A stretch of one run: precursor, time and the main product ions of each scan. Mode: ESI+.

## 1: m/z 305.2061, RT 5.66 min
```text
- 163.1160; 47
- 166.9795; 43
- 206.8257; 57
- 236.1333; 100
- 287.1979; 94
- 302.2650; 47
- 303.1924; 74
```

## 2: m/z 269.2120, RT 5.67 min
```text
- 75.9085; 36
- 88.0611; 63
- 100.8555; 85
- 107.0852; 57
- 125.1426; 55
- 133.0980; 52
- 155.1452; 76
- 181.1510; 33
- 187.1413; 42
- 190.0961; 54
- 217.1909; 57
- 230.2161; 66
- 230.8386; 76
- 234.1860; 81
- 250.1882; 72
- 251.1978; 64
- 254.2273; 42
- 267.1555; 100
```

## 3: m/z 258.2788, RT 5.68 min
```text
- 107.9665; 10
- 112.1212; 18
- 135.0546; 16
- 135.1217; 16
- 150.8984; 15
- 159.1095; 11
- 168.0409; 19
- 233.9030; 4
- 235.0215; 12
- 256.3040; 10
- 258.2787; 100
```

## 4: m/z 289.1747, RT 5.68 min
```text
- 111.0804; 22
- 112.1212; 20
- 113.9877; 22
- 131.0851; 21
- 132.0851; 12
- 191.1762; 20
- 213.1651; 23
- 220.9381; 23
- 243.1953; 22
- 246.1997; 25
- 256.1829; 27
- 269.2111; 18
- 287.2014; 23
- 287.2824; 28
- 289.1769; 100
```

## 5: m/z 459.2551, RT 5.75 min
```text
- 109.1007; 3
- 111.0783; 4
- 137.0605; 2
- 159.1246; 3
- 183.1093; 3
- 199.1670; 3
- 200.1783; 2
- 208.0298; 3
- 222.9811; 3
- 231.1473; 3
- 243.2015; 3
- 263.1487; 4
- 311.8312; 3
- 313.1964; 2
- 321.1752; 2
- 341.0925; 2
- 343.1467; 2
- 355.1247; 3
- 371.2093; 3
- 376.1917; 3
- 393.2029; 3
- 396.4616; 2
- 412.6820; 4
- 415.9391; 2
- 456.2526; 2
- 457.2426; 2
- 457.3075; 2
- 459.2539; 100
```

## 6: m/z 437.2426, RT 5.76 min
```text
- 199.1644; 5
- 201.1803; 4
- 202.0819; 5
- 221.1571; 3
- 231.1352; 3
- 261.1540; 4
- 266.9690; 4
- 299.1831; 4
- 303.2661; 3
- 304.1263; 4
- 320.9577; 3
- 323.1793; 3
- 325.1394; 4
- 325.1789; 4
- 326.1451; 3
- 347.2735; 3
- 349.2718; 3
- 396.1566; 3
- 418.3374; 4
- 422.8313; 4
- 426.2556; 3
- 434.2272; 3
- 435.2339; 7
- 435.2812; 3
- 435.3103; 7
- 435.3975; 3
- 437.2432; 100
```

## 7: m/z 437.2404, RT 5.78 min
```text
- 129.0671; 14
- 130.0616; 15
- 199.1641; 17
- 199.1866; 15
- 235.1282; 10
- 264.1537; 18
- 294.8406; 16
- 297.7011; 8
- 299.1555; 14
- 299.9409; 9
- 303.1863; 12
- 306.1287; 12
- 310.1815; 9
- 317.1927; 12
- 353.1994; 14
- 369.2561; 11
- 375.7787; 23
- 381.0519; 10
- 400.1914; 12
- 419.2659; 13
- 422.1235; 16
- 423.9287; 4
- 424.1664; 18
- 429.0996; 13
- 432.2552; 11
- 435.2361; 15
- 435.2874; 24
- 437.2424; 100
```

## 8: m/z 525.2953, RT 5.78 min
```text
- 129.0513; 11
- 166.0242; 15
- 196.1700; 16
- 199.1675; 19
- 227.1943; 12
- 229.0912; 11
- 253.1369; 12
- 263.1648; 13
- 273.1078; 13
- 301.1865; 19
- 305.1857; 12
- 329.1676; 10
- 330.7077; 14
- 331.2110; 12
- 371.2284; 12
- 421.1427; 15
- 437.1767; 10
- 464.2412; 17
- 480.9329; 21
- 505.2787; 13
- 505.6009; 16
- 506.9757; 21
- 507.3074; 10
- 507.3477; 12
- 510.5851; 15
- 522.8318; 15
- 523.2596; 13
- 525.2985; 100
```

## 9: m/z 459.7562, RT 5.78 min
```text
- 183.1038; 12
- 199.1696; 15
- 266.1761; 22
- 275.1607; 11
- 292.1674; 9
- 303.3215; 15
- 323.0326; 15
- 323.9275; 13
- 325.1429; 15
- 329.1929; 9
- 391.1493; 17
- 392.1537; 11
- 403.2751; 12
- 442.3102; 11
- 443.3238; 14
- 453.5273; 7
- 457.2861; 11
- 457.3414; 14
- 457.3755; 10
- 459.7535; 100
```

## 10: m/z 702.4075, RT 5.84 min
```text
- 113.9537; 6
- 134.0043; 9
- 192.9304; 8
- 227.1996; 18
- 228.2034; 6
- 355.1696; 7
- 419.2293; 6
- 428.2013; 6
- 429.2810; 7
- 435.3185; 6
- 452.8748; 6
- 578.6481; 7
- 579.0121; 9
- 593.9390; 10
- 623.8110; 7
- 636.3514; 10
- 637.1641; 10
- 666.3840; 8
- 678.8600; 7
- 681.4105; 10
- 691.3983; 8
- 691.8965; 6
- 699.9033; 7
- 699.9669; 7
- 700.3892; 15
- 700.6933; 7
- 700.7354; 7
- 702.4044; 100
```

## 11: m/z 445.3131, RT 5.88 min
```text
- 152.0668; 20
- 174.0667; 22
- 214.1629; 27
- 217.1734; 18
- 223.1059; 21
- 259.7631; 14
- 283.7177; 19
- 294.8509; 14
- 295.0765; 17
- 314.6845; 20
- 324.7232; 18
- 330.1650; 26
- 332.0482; 20
- 341.2321; 13
- 369.1873; 17
- 379.1118; 24
- 381.2656; 25
- 385.2399; 15
- 399.1331; 14
- 404.1548; 15
- 419.1600; 15
- 420.1997; 28
- 442.2935; 15
- 443.2107; 16
- 443.2718; 19
- 443.3280; 23
- 443.3573; 28
- 445.3168; 100
```

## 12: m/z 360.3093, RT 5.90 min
```text
- 104.0709; 34
- 158.9639; 12
- 165.0869; 16
- 177.1208; 17
- 199.1360; 20
- 280.8452; 8
- 283.6975; 7
- 290.1535; 12
- 301.1693; 18
- 301.8120; 8
- 315.1825; 12
- 323.2222; 9
- 324.2891; 10
- 326.2097; 16
- 333.1262; 14
- 342.2534; 17
- 342.3046; 17
- 343.0286; 7
- 343.2985; 18
- 358.2369; 15
- 358.2750; 11
- 360.3112; 100
```

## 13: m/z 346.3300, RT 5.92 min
```text
- 98.1082; 11
- 107.0832; 12
- 118.8342; 12
- 119.0490; 12
- 128.0628; 14
- 165.0026; 13
- 187.8390; 14
- 210.1969; 12
- 235.2076; 16
- 245.1857; 12
- 267.2877; 10
- 288.8599; 8
- 289.1560; 45
- 301.2487; 15
- 304.3761; 11
- 308.1273; 14
- 308.2705; 14
- 310.3114; 12
- 311.3217; 12
- 312.3234; 15
- 324.1281; 9
- 327.2026; 14
- 328.2763; 17
- 328.3247; 34
- 328.8788; 9
- 329.3249; 10
- 343.3235; 12
- 346.3313; 100
```

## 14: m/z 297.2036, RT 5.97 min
```text
- 106.9967; 10
- 118.9860; 7
- 125.0580; 14
- 135.0430; 14
- 173.9065; 8
- 179.1156; 13
- 194.8398; 12
- 207.1006; 12
- 212.9965; 13
- 231.1351; 11
- 239.2047; 10
- 239.2293; 11
- 241.1541; 9
- 255.2407; 9
- 257.2478; 6
- 258.2640; 9
- 260.1995; 10
- 261.2118; 8
- 279.2032; 13
- 282.2845; 10
- 295.1824; 11
- 295.2220; 35
- 295.2448; 14
- 295.2747; 9
- 297.2020; 100
```

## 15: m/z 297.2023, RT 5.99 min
```text
- 121.9395; 5
- 139.1139; 38
- 154.9272; 12
- 154.9496; 12
- 173.1359; 32
- 177.1632; 32
- 207.1695; 29
- 216.0048; 12
- 239.2356; 32
- 254.2212; 26
- 255.0501; 34
- 255.1645; 9
- 257.2448; 38
- 276.7776; 50
- 277.1817; 31
- 279.2333; 29
- 282.2814; 32
- 283.2620; 24
- 291.0425; 21
- 295.1518; 23
- 295.2252; 42
- 295.2817; 17
- 297.2050; 100
```

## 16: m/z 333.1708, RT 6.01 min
```text
- 119.0817; 5
- 120.0633; 13
- 125.8986; 11
- 141.0905; 9
- 165.2022; 7
- 197.1331; 9
- 201.0562; 12
- 207.1123; 9
- 221.1897; 10
- 227.1164; 4
- 253.2116; 100
- 254.2186; 10
- 254.8373; 2
- 263.8758; 13
- 278.8777; 13
- 290.1625; 16
- 291.1920; 9
- 313.2000; 7
- 329.3412; 3
- 331.1928; 7
```

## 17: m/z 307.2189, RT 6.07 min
```text
- 151.0915; 46
- 212.9732; 34
- 219.1753; 34
- 243.2075; 38
- 264.2571; 29
- 286.1734; 28
- 289.2082; 33
- 290.2245; 21
- 290.8929; 37
- 305.2034; 92
- 307.2221; 100
```

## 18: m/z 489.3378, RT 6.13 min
```text
- 131.0485; 11
- 165.0689; 8
- 203.0249; 7
- 235.1311; 11
- 236.1362; 7
- 240.9747; 8
- 249.1657; 9
- 250.2444; 6
- 274.7348; 4
- 287.2416; 5
- 305.1716; 6
- 357.1451; 4
- 399.2480; 10
- 402.2123; 9
- 410.1826; 6
- 415.1597; 10
- 425.1357; 6
- 425.1956; 9
- 470.8165; 7
- 483.1305; 4
- 486.3864; 10
- 487.1240; 6
- 487.1987; 6
- 487.2558; 7
- 487.2910; 6
- 487.3217; 20
- 487.3525; 11
- 489.3407; 100
```

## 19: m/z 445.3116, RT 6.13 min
```text
- 129.0918; 7
- 131.1579; 10
- 145.0036; 10
- 145.9735; 10
- 149.0629; 17
- 171.0599; 10
- 213.7843; 7
- 242.9282; 14
- 293.1920; 14
- 307.8791; 14
- 310.8230; 2
- 313.1714; 10
- 349.1338; 15
- 366.1644; 4
- 389.9690; 10
- 407.2775; 5
- 408.1053; 6
- 419.1882; 10
- 422.9045; 14
- 441.5024; 5
- 442.1425; 9
- 442.2806; 9
- 442.7621; 17
- 443.1684; 9
- 443.2538; 14
- 443.3192; 12
- 443.3989; 11
- 445.3116; 100
```

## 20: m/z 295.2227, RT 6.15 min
```text
- 118.0695; 31
- 157.1199; 27
- 160.0876; 30
- 162.0908; 11
- 163.1135; 20
- 198.8973; 8
- 203.1130; 23
- 214.1862; 22
- 220.8907; 26
- 221.1185; 47
- 221.1392; 27
- 222.1259; 16
- 226.9453; 27
- 238.2190; 31
- 241.0521; 33
- 243.2169; 22
- 253.1717; 23
- 256.8777; 35
- 257.1521; 16
- 257.2511; 18
- 259.1988; 26
- 262.7936; 24
- 277.0590; 25
- 277.2114; 27
- 279.2232; 23
- 293.1547; 26
- 293.2122; 73
- 295.2210; 100
```

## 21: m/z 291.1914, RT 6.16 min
```text
- 86.8809; 26
- 95.0821; 21
- 103.0743; 23
- 107.0749; 21
- 156.9927; 14
- 174.0982; 26
- 184.0746; 26
- 201.9630; 23
- 207.1379; 29
- 214.1017; 18
- 217.1705; 18
- 218.1777; 19
- 221.1274; 22
- 227.8848; 7
- 233.0848; 19
- 260.2766; 19
- 271.2245; 27
- 272.2269; 29
- 277.1849; 25
- 280.7885; 26
- 289.1271; 19
- 289.1580; 32
- 291.1941; 100
```

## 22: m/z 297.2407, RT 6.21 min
```text
- 95.0878; 22
- 105.0742; 26
- 115.0525; 24
- 121.1012; 58
- 123.0738; 30
- 127.1117; 23
- 137.0929; 28
- 147.1227; 44
- 151.1452; 18
- 163.1159; 16
- 166.9434; 24
- 204.1153; 28
- 212.1866; 27
- 223.1651; 16
- 235.1707; 24
- 238.2327; 35
- 251.2434; 17
- 257.1487; 31
- 257.2476; 20
- 258.1486; 23
- 268.1048; 27
- 275.2727; 34
- 278.2194; 29
- 281.2152; 23
- 283.7374; 14
- 294.2357; 25
- 295.2253; 79
- 297.2389; 100
```

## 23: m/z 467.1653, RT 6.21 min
```text
- 142.9449; 32
- 145.0947; 23
- 152.1059; 18
- 227.2047; 18
- 230.2220; 26
- 237.1557; 29
- 293.9251; 33
- 319.2337; 12
- 343.2383; 22
- 353.1242; 18
- 365.2280; 22
- 369.1486; 17
- 383.1562; 11
- 393.1510; 22
- 397.7104; 11
- 399.1785; 100
- 400.1855; 38
- 401.1771; 31
- 405.1513; 7
- 424.1618; 12
- 425.3883; 6
- 431.3241; 23
- 442.2386; 21
- 447.3217; 14
- 465.2919; 23
- 465.3219; 12
```

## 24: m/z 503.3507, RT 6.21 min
```text
- 105.0130; 14
- 227.1970; 14
- 228.7868; 9
- 229.1150; 12
- 235.0517; 12
- 249.1844; 13
- 287.2145; 12
- 291.1983; 13
- 309.2704; 14
- 321.2818; 12
- 345.2065; 15
- 368.2657; 10
- 397.3413; 11
- 430.2625; 11
- 443.2478; 15
- 447.0270; 9
- 452.3492; 9
- 457.1494; 10
- 459.3435; 15
- 461.0770; 14
- 467.8369; 14
- 479.1967; 12
- 479.7807; 18
- 500.3199; 9
- 500.9612; 13
- 501.2755; 12
- 501.3889; 15
- 503.3572; 100
```

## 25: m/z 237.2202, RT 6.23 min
```text
- 117.0014; 30
- 149.1431; 32
- 168.0744; 26
- 199.8753; 24
- 219.2222; 22
- 235.1310; 100
- 237.2240; 23
```

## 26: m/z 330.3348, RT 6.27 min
```text
- 110.1072; 18
- 124.1184; 16
- 173.0416; 15
- 184.8397; 17
- 189.1261; 16
- 257.9539; 21
- 258.9010; 18
- 267.2748; 20
- 277.2845; 12
- 277.7885; 11
- 283.3290; 13
- 289.1512; 15
- 291.1919; 12
- 294.3135; 29
- 294.3522; 6
- 307.1639; 20
- 311.0656; 15
- 311.3078; 18
- 312.3235; 100
- 312.8443; 5
- 313.3195; 12
- 313.3320; 11
- 313.3386; 18
- 313.7003; 5
- 314.3210; 20
- 318.8005; 5
- 328.2440; 12
```

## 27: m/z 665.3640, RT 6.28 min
```text
- 198.1851; 10
- 211.1330; 11
- 240.8885; 12
- 267.2357; 10
- 277.1353; 10
- 336.9953; 13
- 361.2759; 12
- 365.1368; 100
- 365.8907; 13
- 366.1375; 58
- 367.1430; 12
- 421.2368; 10
- 435.2397; 9
- 443.2317; 11
- 525.2695; 9
- 573.6703; 10
- 618.0136; 11
- 621.5812; 13
- 627.3655; 11
- 627.8491; 11
- 628.3430; 11
- 628.8819; 10
- 642.3696; 14
- 645.3593; 11
- 659.8497; 9
- 662.3195; 12
- 663.3666; 10
- 663.4439; 11
```

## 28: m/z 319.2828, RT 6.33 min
```text
- 113.1350; 62
- 128.8342; 84
- 147.1213; 90
- 150.9863; 59
- 163.8030; 33
- 212.9092; 71
- 212.9644; 30
- 216.1420; 48
- 253.1462; 75
- 301.2035; 59
- 317.1499; 52
- 317.2102; 100
```

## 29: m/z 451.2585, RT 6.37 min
```text
- 95.0996; 2
- 116.9628; 2
- 133.0889; 2
- 155.0686; 2
- 161.1370; 2
- 171.0654; 2
- 177.0229; 2
- 177.1156; 2
- 183.1817; 2
- 201.1409; 2
- 227.2027; 4
- 228.2117; 2
- 257.0598; 2
- 306.1986; 3
- 331.1786; 2
- 339.1520; 4
- 370.3395; 2
- 371.1541; 2
- 375.2005; 2
- 390.2920; 3
- 404.1352; 2
- 409.1842; 2
- 417.7638; 2
- 437.2520; 2
- 448.2744; 4
- 449.2880; 2
- 449.3833; 2
- 451.2583; 100
```

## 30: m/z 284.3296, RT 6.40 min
```text
- 85.1147; 7
- 98.1023; 10
- 98.1220; 6
- 119.0860; 7
- 137.1001; 8
- 150.1390; 8
- 180.1561; 11
- 197.1498; 6
- 199.0659; 5
- 204.2379; 10
- 220.2199; 8
- 237.2235; 9
- 243.2345; 9
- 247.2439; 8
- 249.2191; 8
- 261.1284; 6
- 261.2441; 7
- 265.1997; 8
- 265.2354; 8
- 268.8977; 9
- 282.1978; 10
- 284.3314; 100
```

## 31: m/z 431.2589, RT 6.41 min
```text
- 119.0816; 4
- 121.0750; 3
- 147.9883; 4
- 226.9498; 5
- 227.1996; 3
- 227.9538; 3
- 230.2100; 3
- 246.1120; 3
- 246.2026; 3
- 248.7324; 4
- 259.2372; 3
- 261.0444; 3
- 274.7612; 4
- 284.1669; 3
- 301.7358; 3
- 316.1653; 3
- 321.2356; 2
- 322.2495; 3
- 329.1988; 4
- 331.1673; 4
- 353.2141; 3
- 379.4178; 2
- 409.2762; 4
- 413.2721; 2
- 429.2469; 13
- 429.3205; 16
- 429.7409; 7
- 431.2617; 100
```

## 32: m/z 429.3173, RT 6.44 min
```text
- 93.9847; 4
- 98.0607; 9
- 143.1045; 7
- 150.9593; 12
- 166.2113; 9
- 186.1378; 7
- 204.9236; 5
- 226.9570; 19
- 227.1940; 11
- 228.2061; 7
- 228.9343; 10
- 235.9312; 5
- 239.1306; 7
- 315.1185; 9
- 315.1927; 10
- 340.0708; 4
- 343.2309; 11
- 358.0933; 10
- 371.1435; 8
- 372.1641; 10
- 426.3699; 20
- 427.2128; 8
- 427.2945; 13
- 427.3321; 8
- 427.3733; 8
- 429.3167; 100
```

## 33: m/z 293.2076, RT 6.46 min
```text
- 112.8663; 10
- 113.9600; 5
- 123.1203; 15
- 158.1193; 4
- 171.0730; 15
- 173.1357; 11
- 192.9663; 11
- 195.1371; 12
- 198.1234; 9
- 207.1006; 10
- 226.9533; 13
- 231.2198; 11
- 245.1420; 10
- 246.1527; 9
- 253.0989; 5
- 258.8080; 8
- 260.2252; 11
- 268.1898; 14
- 290.2856; 2
- 290.6961; 4
- 291.1103; 15
- 291.1796; 9
- 293.2071; 100
```

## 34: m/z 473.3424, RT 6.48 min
```text
- 81.9351; 15
- 105.0661; 12
- 115.1508; 9
- 183.1199; 11
- 199.1837; 12
- 200.1596; 14
- 235.0976; 14
- 271.1705; 11
- 294.2427; 10
- 301.1381; 23
- 333.2169; 12
- 337.2290; 12
- 378.1822; 12
- 396.7824; 8
- 407.1371; 17
- 415.2856; 12
- 419.1761; 11
- 423.8098; 10
- 427.1310; 13
- 428.4029; 13
- 435.1979; 8
- 441.2601; 11
- 455.7933; 14
- 470.4152; 9
- 471.1795; 9
- 471.2851; 16
- 471.3216; 11
- 473.3394; 100
```

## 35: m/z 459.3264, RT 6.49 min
```text
- 139.1162; 13
- 315.2177; 12
- 334.1586; 11
- 337.2034; 14
- 343.1981; 18
- 371.3854; 11
- 389.3445; 14
- 393.1632; 6
- 398.3619; 8
- 401.2471; 11
- 403.2350; 10
- 440.3575; 10
- 443.3655; 10
- 443.7512; 18
- 447.3599; 12
- 456.0992; 8
- 456.7753; 9
- 457.0739; 19
- 457.2759; 53
- 457.3180; 13
- 457.3602; 15
- 459.3300; 100
```

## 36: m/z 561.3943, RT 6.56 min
```text
- 123.0452; 17
- 128.0088; 16
- 137.1373; 23
- 207.1322; 19
- 227.2003; 19
- 231.1442; 19
- 245.1549; 19
- 252.1057; 18
- 270.2568; 21
- 274.2536; 17
- 300.1685; 19
- 329.2074; 17
- 331.2291; 15
- 348.8998; 18
- 387.2856; 16
- 407.1372; 15
- 417.2389; 15
- 428.8152; 15
- 471.3007; 16
- 527.5709; 16
- 537.9821; 23
- 538.2992; 19
- 558.2679; 28
- 558.3055; 24
- 558.6583; 53
- 558.9735; 30
- 559.4207; 18
- 561.3956; 100
```

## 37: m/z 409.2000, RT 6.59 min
```text
- 136.0349; 8
- 195.1012; 6
- 213.9796; 9
- 215.0202; 7
- 275.1708; 12
- 287.0700; 6
- 291.7832; 12
- 292.2220; 8
- 321.2145; 5
- 324.1928; 8
- 324.9314; 7
- 337.2403; 8
- 338.2461; 7
- 345.2330; 8
- 355.7552; 5
- 358.2344; 19
- 360.3195; 5
- 361.3971; 5
- 389.1564; 5
- 406.2945; 7
- 407.2703; 7
- 409.2023; 100
```

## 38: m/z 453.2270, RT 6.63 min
```text
- 139.0504; 8
- 177.9746; 9
- 195.0564; 13
- 201.1632; 10
- 279.2197; 17
- 289.9160; 10
- 306.2190; 11
- 307.2263; 14
- 312.9002; 8
- 346.1725; 13
- 359.9451; 11
- 368.9346; 8
- 369.1908; 8
- 383.2732; 9
- 385.1770; 9
- 399.2759; 19
- 402.2440; 36
- 402.3001; 11
- 403.2708; 15
- 404.4186; 9
- 409.2077; 13
- 415.2489; 11
- 427.2501; 17
- 450.7211; 15
- 450.7506; 13
- 451.2663; 10
- 451.3636; 12
- 453.2260; 100
```

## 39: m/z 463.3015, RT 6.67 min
```text
- 117.0682; 9
- 118.0695; 5
- 127.0312; 8
- 199.0996; 4
- 199.8895; 6
- 211.1214; 7
- 213.9330; 6
- 224.9171; 5
- 229.1937; 6
- 232.1227; 8
- 244.9428; 5
- 325.2419; 5
- 347.2068; 5
- 375.1888; 5
- 378.1774; 5
- 379.1236; 4
- 392.2130; 4
- 396.2160; 7
- 405.1840; 7
- 410.9130; 4
- 425.2864; 5
- 427.2917; 4
- 448.6578; 7
- 457.7971; 7
- 459.2163; 7
- 461.3299; 5
- 461.4112; 4
- 463.3042; 100
```

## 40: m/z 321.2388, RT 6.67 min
```text
- 110.9735; 10
- 139.9368; 9
- 150.9449; 9
- 161.1344; 11
- 165.9448; 15
- 204.1497; 7
- 211.2083; 7
- 221.1630; 16
- 223.0703; 9
- 225.2545; 3
- 236.7302; 6
- 261.1830; 11
- 263.9727; 4
- 265.2548; 6
- 267.9683; 12
- 275.1146; 11
- 277.1486; 7
- 285.2653; 8
- 287.2352; 12
- 287.3162; 7
- 296.1888; 10
- 300.1444; 13
- 303.1518; 7
- 316.9660; 10
- 319.1347; 13
- 319.2231; 48
- 321.2395; 100
```

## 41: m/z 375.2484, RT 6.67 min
```text
- 218.7632; 12
- 261.1830; 15
- 267.1902; 13
- 274.1515; 11
- 277.1519; 9
- 304.1089; 13
- 307.1674; 10
- 312.2743; 16
- 315.2003; 8
- 319.2200; 7
- 326.2386; 13
- 338.2534; 12
- 346.1914; 10
- 355.2523; 12
- 361.3176; 9
- 373.2375; 11
- 373.2716; 12
- 375.2481; 100
```

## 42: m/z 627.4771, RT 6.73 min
```text
- 134.0620; 27
- 186.1355; 30
- 227.1525; 35
- 282.2514; 48
- 291.1547; 28
- 298.2889; 25
- 301.1660; 27
- 315.1757; 32
- 321.2449; 33
- 325.2362; 100
- 326.2393; 45
- 327.2406; 30
- 335.0364; 31
- 348.2016; 33
- 352.0971; 35
- 359.2588; 47
- 371.2172; 32
- 377.2388; 30
- 384.2837; 28
- 453.2945; 33
- 513.3098; 25
- 546.9973; 40
- 557.3329; 33
- 597.8506; 50
- 601.3449; 38
- 607.3573; 35
- 625.3234; 81
- 625.3628; 33
```

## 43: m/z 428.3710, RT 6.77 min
```text
- 163.0401; 5
- 179.1426; 6
- 184.9834; 7
- 226.9571; 18
- 267.2686; 5
- 270.1102; 5
- 272.1618; 6
- 311.2944; 7
- 323.0224; 5
- 325.1830; 5
- 330.0137; 7
- 346.2215; 5
- 347.1590; 5
- 356.7248; 9
- 358.7253; 8
- 369.1221; 6
- 369.3141; 9
- 376.8449; 7
- 385.1815; 12
- 386.1866; 7
- 386.7029; 7
- 391.0988; 6
- 405.2005; 5
- 425.2705; 7
- 426.2438; 5
- 426.2890; 6
- 426.7606; 8
- 428.3727; 100
```

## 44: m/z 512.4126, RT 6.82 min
```text
- 133.0857; 14
- 169.2013; 8
- 213.2115; 8
- 222.1408; 9
- 226.1874; 7
- 239.1463; 7
- 239.1832; 8
- 245.1390; 7
- 257.2384; 7
- 261.1443; 11
- 265.1683; 7
- 301.2682; 11
- 341.2248; 11
- 393.2029; 7
- 407.3381; 8
- 411.2398; 8
- 420.2283; 9
- 461.5136; 8
- 475.7877; 10
- 495.3899; 100
- 496.3950; 28
- 509.3062; 11
- 509.4156; 7
- 509.7966; 18
- 509.8704; 10
- 510.1535; 10
- 510.3031; 9
- 512.4172; 48
```

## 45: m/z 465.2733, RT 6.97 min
```text
- 135.0083; 3
- 139.0528; 4
- 149.0168; 3
- 189.1670; 4
- 236.2037; 4
- 245.1576; 3
- 255.2214; 4
- 256.2401; 4
- 263.1389; 5
- 297.2480; 3
- 312.2073; 3
- 338.2020; 3
- 339.2752; 3
- 342.2461; 5
- 348.2480; 4
- 351.2491; 17
- 352.2604; 8
- 352.4180; 3
- 367.2242; 3
- 399.2801; 4
- 413.2238; 3
- 428.1024; 5
- 431.7711; 3
- 463.2784; 3
- 463.2971; 4
- 463.3289; 3
- 463.7438; 3
- 465.2724; 100
```

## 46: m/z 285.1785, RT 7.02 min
```text
- 111.1099; 18
- 139.1070; 19
- 183.1013; 14
- 225.2129; 22
- 239.2011; 25
- 243.2265; 13
- 267.2002; 18
- 269.1688; 10
- 270.9251; 13
- 283.2187; 17
- 285.1778; 100
```

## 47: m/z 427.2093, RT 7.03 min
```text
- 165.1664; 4
- 167.0210; 3
- 184.8913; 4
- 185.0104; 5
- 195.1152; 3
- 196.1786; 4
- 207.1239; 4
- 226.9554; 9
- 227.1346; 4
- 237.8955; 4
- 259.1736; 3
- 293.1756; 4
- 300.2688; 4
- 311.1924; 9
- 325.2259; 4
- 339.2244; 4
- 344.0176; 4
- 351.2463; 4
- 353.2156; 4
- 385.1661; 4
- 386.2488; 5
- 410.2721; 4
- 421.2862; 4
- 424.2693; 7
- 425.1021; 4
- 425.2072; 6
- 425.2816; 7
- 427.2111; 100
```

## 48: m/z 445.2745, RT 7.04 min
```text
- 108.9533; 8
- 129.1373; 12
- 183.1040; 11
- 191.1874; 9
- 203.0707; 12
- 255.2284; 14
- 321.6858; 2
- 327.1850; 8
- 383.3247; 10
- 405.1242; 13
- 407.1217; 12
- 407.2703; 7
- 411.2887; 4
- 441.7752; 3
- 442.2982; 9
- 442.3813; 13
- 442.8677; 7
- 443.1735; 7
- 443.2574; 29
- 443.3358; 54
- 443.4020; 12
- 443.7720; 14
- 445.2767; 100
```

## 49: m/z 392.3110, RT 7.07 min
```text
- 135.0547; 11
- 148.0878; 19
- 149.0242; 10
- 169.1005; 15
- 206.1567; 15
- 207.1619; 26
- 208.1648; 11
- 225.0515; 12
- 233.1792; 12
- 236.1580; 10
- 236.2039; 10
- 262.1788; 99
- 263.1811; 11
- 265.1187; 13
- 276.1873; 12
- 279.1669; 12
- 291.2090; 17
- 304.2305; 15
- 307.1396; 13
- 329.2076; 11
- 330.1435; 10
- 347.2143; 11
- 347.3145; 10
- 374.3001; 35
- 375.3050; 16
- 376.4351; 11
- 390.2841; 12
- 392.3155; 100
```

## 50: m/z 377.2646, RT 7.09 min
```text
- 163.0475; 15
- 195.1205; 23
- 227.7556; 17
- 244.0868; 20
- 267.1909; 38
- 273.2755; 21
- 283.1346; 18
- 287.2317; 15
- 294.0824; 20
- 309.2217; 17
- 312.7245; 15
- 313.2561; 14
- 317.2139; 17
- 374.2870; 13
- 374.4025; 18
- 375.1770; 10
- 375.2401; 22
- 375.3120; 6
- 377.2656; 100
```

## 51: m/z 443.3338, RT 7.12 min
```text
- 153.9329; 16
- 186.0484; 17
- 198.9535; 18
- 201.0617; 17
- 233.1851; 18
- 233.7355; 14
- 267.2682; 19
- 273.2854; 6
- 310.1429; 12
- 347.3141; 13
- 377.2500; 36
- 391.0941; 11
- 398.8308; 22
- 424.3672; 17
- 425.3067; 8
- 426.8802; 7
- 440.3074; 14
- 440.5121; 9
- 443.3339; 100
```

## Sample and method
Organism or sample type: Homo sapiens
MS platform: maXis
Preparation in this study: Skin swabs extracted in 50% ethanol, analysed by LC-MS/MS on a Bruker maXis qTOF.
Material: facial skin swab
Time: day 6
Dataset: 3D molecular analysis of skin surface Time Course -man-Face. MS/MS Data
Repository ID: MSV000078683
